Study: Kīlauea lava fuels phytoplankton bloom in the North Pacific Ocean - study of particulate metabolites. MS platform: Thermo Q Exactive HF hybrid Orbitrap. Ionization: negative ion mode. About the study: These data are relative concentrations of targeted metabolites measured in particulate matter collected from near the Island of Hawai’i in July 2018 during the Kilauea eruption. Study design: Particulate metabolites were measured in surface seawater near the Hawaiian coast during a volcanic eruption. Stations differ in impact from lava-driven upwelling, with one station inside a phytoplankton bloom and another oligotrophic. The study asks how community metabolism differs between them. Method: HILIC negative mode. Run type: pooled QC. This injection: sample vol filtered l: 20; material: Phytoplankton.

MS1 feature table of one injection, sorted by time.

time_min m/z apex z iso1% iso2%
3.95 61.0037 1.5e5 - - -
3.97 61.0268 1.6e5 - - -
3.97 85.9984 8.4e4 - - -
3.97 311.1694 7.6e4 - - -
3.99 60.9673 3.0e5 - - -
3.99 256.0863 8.2e4 - - -
3.99 233.1546 8.2e4 - - -
4.00 124.9905 7.3e4 - - -
4.02 60.9475 1.6e5 - - -
4.02 96.9837 6.9e4 - - -
4.03 84.0079 1.0e5 - - -
4.03 89.0233 9.5e4 - - -
4.03 186.1132 9.1e4 - - -
4.05 194.9103 9.3e4 - - -
4.08 192.9129 1.7e5 - - -
4.08 79.9562 1.1e5 - - -
4.08 164.0347 1.0e5 - - -
4.08 156.9428 5.4e4 - - -
4.11 237.8716 1.0e5 - - -
4.11 238.1088 8.9e4 - - -
4.13 60.9565 1.9e5 - - -
4.13 60.9742 9.7e4 - - -
4.14 134.0462 1.5e5 - - -
4.14 227.7739 1.4e5 - - -
4.14 338.9102 1.1e5 - - -
4.14 152.0346 9.3e4 - - -
4.14 239.1132 4.9e4 - - -
4.16 78.9657 8.2e4 - - -
4.16 148.1123 6.4e4 - - -
4.17 83.0240 3.3e5 - - -
4.17 109.0397 2.6e5 - - -
4.17 132.0557 2.3e5 - - -
4.17 281.2490 1.0e5 - - -
4.17 273.0766 6.0e4 - - -
4.20 61.0036 1.2e5 - - -
4.20 72.9919 1.2e5 - - -
4.20 112.9846 6.9e4 - - -
4.23 60.9673 3.6e5 - - -
4.23 95.9512 7.1e4 - - -
4.25 115.0390 8.1e4 - - -
4.25 206.1630 8.1e4 - - -
4.27 411.0903 6.4e4 - - -
4.28 61.0270 2.0e5 - - -
4.30 428.8376 1.2e5 - - -
4.30 96.9838 9.0e4 - - -
4.30 277.0105 8.0e4 - - -
4.30 165.0401 7.0e4 - - -
4.31 194.9396 8.4e4 - - -
4.31 249.0983 6.8e4 - - -
4.36 84.9501 1.9e5 - - -
4.37 61.0169 3.4e5 - - -
4.39 60.9567 2.2e5 - - -
4.39 311.1692 6.6e4 - - -
4.39 355.0985 6.2e4 - - -
4.41 122.0238 6.7e4 - - -
4.42 158.9112 5.5e4 - - -
4.42 151.0393 5.4e4 - - -
4.47 61.0056 1.0e5 - - -
4.47 226.1086 8.2e4 - - -
4.48 338.9099 9.8e4 - - -
4.50 60.9578 1.2e5 - - -
4.50 87.0076 1.1e5 - - -
4.50 239.1132 6.1e4 - - -
4.51 61.0270 2.0e5 - - -
4.51 238.1089 8.8e4 - - -
4.51 203.8686 6.1e4 - - -
4.51 155.9462 6.0e4 - - -
4.53 428.8376 1.2e5 - - -
4.53 266.0897 9.0e4 - - -
4.53 228.0701 6.8e4 - - -
4.58 103.0390 2.7e5 - - -
4.58 194.0758 1.2e5 - - -
4.58 60.9747 8.7e4 - - -
4.59 210.0594 3.0e5 - - -
4.59 214.0800 2.6e5 - - -
4.59 78.9657 1.0e5 - - -
4.59 235.9539 8.2e4 - - -
4.59 94.0288 7.1e4 - - -
4.59 208.9341 6.6e4 - - -
4.61 60.9672 2.6e5 - - -
4.61 238.8702 9.1e4 - - -
4.61 311.1692 7.5e4 - - -
4.62 256.0863 1.1e5 - - -
4.62 234.8722 9.6e4 - - -
4.62 106.9798 8.7e4 - - -
4.62 91.0290 6.9e4 - - -
4.62 288.0719 6.3e4 - - -
4.62 157.0500 4.2e4 - - -
4.64 135.9442 3.2e5 - - -
4.64 61.1145 2.9e5 - - -
4.65 140.0095 1.5e5 - - -
4.65 237.8713 1.0e5 - - -
4.67 86.0236 7.1e4 - - -
4.68 92.0495 1.1e5 - - -
4.68 228.0702 6.8e4 - - -
4.70 82.9530 8.6e4 - - -
4.72 107.0352 1.8e5 - - -
4.72 61.0099 1.3e5 - - -
4.72 109.0397 1.1e5 - - -
4.73 61.0271 2.1e5 - - -
4.73 61.0092 1.4e5 - - -
4.73 135.0497 1.1e5 - - -
4.73 411.0903 9.3e4 - - -
4.73 155.9463 6.0e4 - - -
4.75 63.9996 9.3e4 - - -
4.75 79.9562 7.9e4 - - -
4.75 176.8430 7.1e4 - - -
4.76 237.8715 8.3e4 - - -
4.78 129.0912 8.7e4 - - -
4.78 148.1124 8.3e4 - - -
4.78 134.8938 8.1e4 - - -
4.79 61.0359 1.1e5 - - -
4.79 118.9259 1.1e5 - - -
4.79 117.0911 8.4e4 - - -
4.79 205.8674 6.4e4 - - -
4.81 93.0003 2.5e5 - - -
4.81 137.0267 6.7e4 - - -
4.82 214.0801 2.6e5 - - -
4.84 78.9657 1.2e5 - - -
4.84 156.9430 8.9e4 - - -
4.85 152.0346 1.2e5 - - -
4.85 89.0233 9.9e4 - - -
4.85 96.9837 5.6e4 - - -
4.87 238.1088 9.6e4 - - -
4.87 196.9031 8.3e4 - - -
4.87 239.1131 7.1e4 - - -
4.89 227.7760 1.4e5 - - -
4.89 61.0099 1.2e5 - - -
4.89 124.9905 8.9e4 - - -
4.89 158.9110 7.2e4 - - -
4.90 173.9569 1.5e5 - - -
4.90 160.9107 5.6e4 - - -
4.92 214.0809 2.8e5 - - -
4.92 60.9475 1.7e5 - - -
4.92 72.9919 1.2e5 - - -
4.92 265.1484 1.0e5 - - -
4.92 102.0550 1.0e5 - - -
4.92 112.9845 6.9e4 - - -
4.93 206.1630 9.2e4 - - -
4.95 206.0466 1.4e5 - - -
4.95 428.8373 1.1e5 - - -
4.95 338.9101 9.5e4 - - -
4.95 212.8725 7.0e4 - - -
4.96 228.0704 9.0e4 - - -
4.96 84.0080 8.4e4 - - -
4.98 61.0269 2.1e5 - - -
4.98 107.0352 1.3e5 - - -
4.98 426.8392 1.3e5 - - -
4.98 233.1545 1.1e5 - - -
4.99 336.3279 2.0e5 - - -
4.99 211.2818 7.4e4 - - -
4.99 158.9112 6.2e4 - - -
5.01 60.9789 9.7e4 - - -
5.01 152.0346 9.2e4 - - -
5.01 292.8919 8.9e4 - - -
5.03 60.8706 2.6e5 - - -
5.03 98.0237 1.1e5 - - -
5.03 107.0492 9.8e4 - - -
5.03 125.8991 8.8e4 - - -
5.04 227.2015 2.1e5 - - -
5.04 192.9110 9.9e4 - - -
5.04 135.0291 9.3e4 - - -
5.04 234.8723 8.6e4 - - -
5.04 107.9332 7.8e4 - - -
5.06 60.9738 9.4e4 - - -
5.07 473.2835 1.2e5 - - -
5.09 85.9985 8.5e4 - - -
5.09 148.1123 6.4e4 - - -
5.10 155.9462 1.1e5 - - -
5.12 355.0989 7.0e4 - - -
5.13 482.7843 9.3e4 - - -
5.13 203.8687 7.3e4 - - -
5.15 60.9738 1.0e5 - - -
5.15 61.0082 9.7e4 - - -
5.15 78.9657 8.1e4 - - -
5.17 232.9248 1.5e5 - - -
5.20 61.1146 3.3e5 - - -
5.20 89.0233 9.8e4 - - -
5.20 61.0099 9.1e4 - - -
5.21 214.0805 2.5e5 - - -
5.21 224.8035 1.2e5 - - -
5.21 84.0079 1.2e5 - - -
5.21 310.9023 5.6e4 - - -
5.23 83.0239 2.3e5 - - -
5.23 61.0270 2.1e5 - - -
5.23 360.7152 1.9e5 - - -
5.23 101.0233 7.3e4 - - -
5.24 443.6445 2.0e5 - - -
5.24 337.9935 6.6e4 - - -
5.26 217.8358 2.7e5 - - -
5.26 300.8707 1.5e5 - - -
5.26 77.9685 1.1e5 - - -
5.27 438.8082 2.6e5 - - -
5.27 226.8302 2.2e5 - - -
5.27 188.9049 2.1e5 - - -
5.27 362.7152 1.5e5 - - -
5.27 440.8065 1.4e5 - - -
5.29 60.9796 1.5e5 - - -
5.31 60.8695 3.6e5 - - -
5.31 60.9572 1.8e5 - - -
5.31 445.6427 1.3e5 - - -
5.31 60.9784 1.0e5 - - -
5.31 238.1087 6.4e4 - - -
5.32 60.9672 3.0e5 - - -
5.32 61.0043 1.1e5 - - -
5.34 61.1146 3.6e5 - - -
5.34 227.7737 1.5e5 - - -
5.34 211.8827 1.4e5 - - -
5.34 211.2819 6.2e4 - - -
5.35 61.0272 1.9e5 - - -
5.35 152.0379 1.4e5 - - -
5.35 280.2650 1.2e5 - - -
5.35 89.0233 7.2e4 - - -
5.37 132.0558 1.3e5 - - -
5.37 91.0290 1.0e5 - - -
5.38 117.0911 6.3e4 - - -
5.40 273.0769 1.7e5 - - -
5.40 251.0322 1.1e5 - - -
5.41 199.1700 1.1e5 - - -
5.43 209.9489 1.6e5 - - -
5.43 325.1848 6.7e4 - - -
5.45 63.9914 1.4e5 - - -
5.45 265.1486 8.1e4 - - -
5.46 107.0353 2.6e5 - - -
5.46 96.9837 7.5e4 - - -
5.46 222.9696 5.2e4 - - -
5.48 366.0362 1.0e5 - - -
5.49 235.9537 2.1e5 - - -
5.49 72.9920 6.6e4 - - -
5.52 426.8394 1.0e5 - - -
5.52 233.1547 6.9e4 - - -
5.54 61.0090 1.3e5 - - -
5.54 61.0359 1.0e5 - - -
5.54 85.9984 7.3e4 - - -
5.57 61.0045 9.4e4 - - -
5.57 311.1694 6.0e4 - - -
5.59 60.9782 1.0e5 - - -
5.60 79.9562 9.2e4 - - -
5.60 228.0702 7.8e4 - - -
5.62 210.0593 2.7e5 - - -
5.62 234.8724 8.5e4 - - -
5.62 148.1125 7.2e4 - - -
5.62 107.9332 6.3e4 - - -
5.63 214.0804 3.1e5 - - -
5.63 172.0068 3.0e5 - - -
5.63 101.0233 5.3e4 - - -
5.65 219.1756 5.6e4 - - -
5.66 211.2818 8.3e4 - - -
5.68 156.9428 6.6e4 - - -
5.69 107.0353 3.1e5 - - -
5.69 60.8695 3.0e5 - - -
5.69 239.1133 6.6e4 - - -
5.71 60.9474 1.4e5 - - -
5.71 227.7722 1.3e5 - - -
5.71 233.1546 8.0e4 - - -
5.71 226.1085 7.0e4 - - -
5.71 129.0912 6.6e4 - - -
5.73 306.0584 1.1e5 - - -
5.73 238.1088 9.5e4 - - -
5.74 178.0806 2.0e5 - - -
5.74 227.7692 1.1e5 - - -
5.74 61.0101 9.1e4 - - -
5.76 135.0967 3.2e5 - - -
5.76 60.9667 2.2e5 - - -
5.76 243.0624 1.2e5 - - -
5.77 60.9673 3.3e5 - - -
5.77 60.9571 1.8e5 - - -
5.79 164.0347 1.4e5 - - -
5.79 96.9838 7.7e4 - - -
5.80 390.1761 2.5e5 - - -
5.80 411.0905 1.1e5 - - -
5.80 148.1124 7.9e4 - - -
5.82 77.9685 1.6e5 - - -
5.82 115.0391 8.6e4 - - -
5.83 391.1804 1.1e5 - - -
5.83 98.0237 7.6e4 - - -
5.83 129.0548 5.4e4 - - -
5.85 293.1765 1.8e5 - - -
5.85 220.9981 1.4e5 - - -
5.85 60.9790 1.1e5 - - -
5.85 251.0787 1.0e5 - - -
5.85 126.9041 6.1e4 - - -
5.87 250.1452 1.1e5 - - -
5.88 109.0397 2.3e5 - - -
5.88 145.0512 1.6e5 - - -
5.88 82.9530 8.0e4 - - -
5.88 196.9031 6.8e4 - - -
5.90 61.0089 9.8e4 - - -
5.91 235.1214 1.4e5 - - -
5.91 134.8937 6.8e4 - - -
5.91 103.9979 6.7e4 - - -
5.93 195.9055 2.6e5 - - -
5.93 92.0495 1.1e5 - - -
5.96 135.9442 3.4e5 - - -
5.97 61.0035 1.6e5 - - -
6.01 60.9671 3.1e5 - - -
6.01 135.0968 1.8e5 - - -
6.01 233.1545 6.8e4 - - -
6.02 61.0183 1.3e5 - - -
6.04 118.9259 1.2e5 - - -
6.04 265.1486 9.1e4 - - -
6.07 164.0711 2.2e5 - - -
6.07 85.9985 1.0e5 - - -
6.07 428.8374 9.9e4 - - -
6.07 310.9027 6.9e4 - - -
6.08 61.0272 2.0e5 - - -
6.08 82.9530 1.2e5 - - -
6.10 228.0702 8.1e4 - - -
6.12 473.2836 1.4e5 - - -
6.12 311.1692 7.4e4 - - -
6.13 84.0079 1.2e5 - - -
6.13 87.0077 7.2e4 - - -
6.15 60.8706 2.7e5 - - -
6.15 232.9248 1.8e5 - - -
6.15 227.7725 1.3e5 - - -
6.15 172.1214 1.1e5 - - -
6.15 338.9103 9.8e4 - - -
6.15 208.9343 9.3e4 - - -
6.16 194.9396 1.4e5 - - -
6.18 60.9739 1.1e5 - - -
6.19 61.0095 1.3e5 - - -
6.19 292.8921 1.2e5 - - -
6.19 134.9598 6.8e4 - - -
6.21 325.1851 7.0e4 - - -
6.22 265.1485 9.7e4 - - -
6.24 239.1403 3.1e5 - - -
6.24 192.9110 1.1e5 - - -
6.24 129.0912 9.2e4 - - -
6.26 109.0397 1.8e5 - - -
6.27 261.1095 4.8e4 - - -
6.29 102.0549 1.2e5 - - -
6.29 426.8392 1.1e5 - - -
6.32 143.9148 1.2e5 - - -
6.32 128.0343 7.2e4 - - -
6.33 84.0079 1.2e5 - - -
6.33 61.0095 9.4e4 - - -
6.33 137.0267 7.4e4 - - -
6.35 117.0911 7.8e4 - - -
6.36 60.9788 1.3e5 - - -
6.38 61.0359 1.5e5 - - -
6.38 115.0391 8.7e4 - - -
6.38 311.1693 8.0e4 - - -
6.40 60.9566 2.1e5 - - -
6.40 268.9465 2.0e5 - - -
6.41 227.7713 1.2e5 - - -
6.41 212.9375 4.5e4 - - -
6.43 306.0692 2.0e5 - - -
6.43 325.1848 6.0e4 - - -
6.44 79.9562 3.3e5 - - -
6.44 226.1085 7.9e4 - - -
6.44 338.9101 6.7e4 - - -
6.46 129.0911 7.5e4 - - -
6.47 96.9838 1.2e5 - - -
6.47 134.9597 9.8e4 - - -
6.47 92.0495 9.3e4 - - -
6.47 148.1124 5.8e4 - - -
6.49 92.0243 1.0e5 - - -
6.49 346.9243 6.9e4 - - -
6.50 157.0120 6.0e4 - - -
6.52 366.0359 1.1e5 - - -
6.52 61.0101 1.1e5 - - -
6.52 170.0816 6.0e4 - - -
6.53 60.8696 3.2e5 - - -
6.53 239.8713 1.1e5 - - -
6.53 280.2650 7.5e4 - - -
6.53 91.0290 6.4e4 - - -
6.53 212.8725 5.5e4 - - -
6.55 228.0702 8.9e4 - - -
6.55 346.1197 8.5e4 - - -
6.56 61.0089 1.0e5 - - -
6.56 348.8700 9.0e4 - - -
6.56 328.9060 8.8e4 - - -
6.58 61.0271 1.9e5 - - -
6.58 192.9110 8.0e4 - - -
6.60 95.9831 2.2e5 - - -
6.60 82.9530 6.4e4 - - -
6.61 233.1546 9.2e4 - - -
6.64 238.1088 7.6e4 - - -
6.66 63.9996 8.2e4 - - -
6.67 60.9568 1.8e5 - - -
6.67 226.0832 9.2e4 - - -
6.67 236.8706 7.5e4 - - -
6.70 280.2651 1.0e5 - - -
6.70 176.8428 7.4e4 - - -
6.72 61.0270 2.0e5 - - -
6.72 227.7656 1.3e5 - - -
6.73 428.8375 1.2e5 - - -
6.75 107.9331 7.1e4 - - -
6.75 137.0267 6.4e4 - - -
6.77 83.0239 3.5e5 - - -
6.77 107.0353 2.2e5 - - -
6.77 109.0397 1.7e5 - - -
6.77 235.9539 9.4e4 - - -
6.77 129.0911 7.3e4 - - -
6.78 61.0359 1.4e5 - - -
6.78 411.0905 9.3e4 - - -
6.78 103.9979 8.3e4 - - -
6.78 261.1095 8.3e4 - - -
6.80 128.0343 9.2e4 - - -
6.80 228.0703 7.1e4 - - -
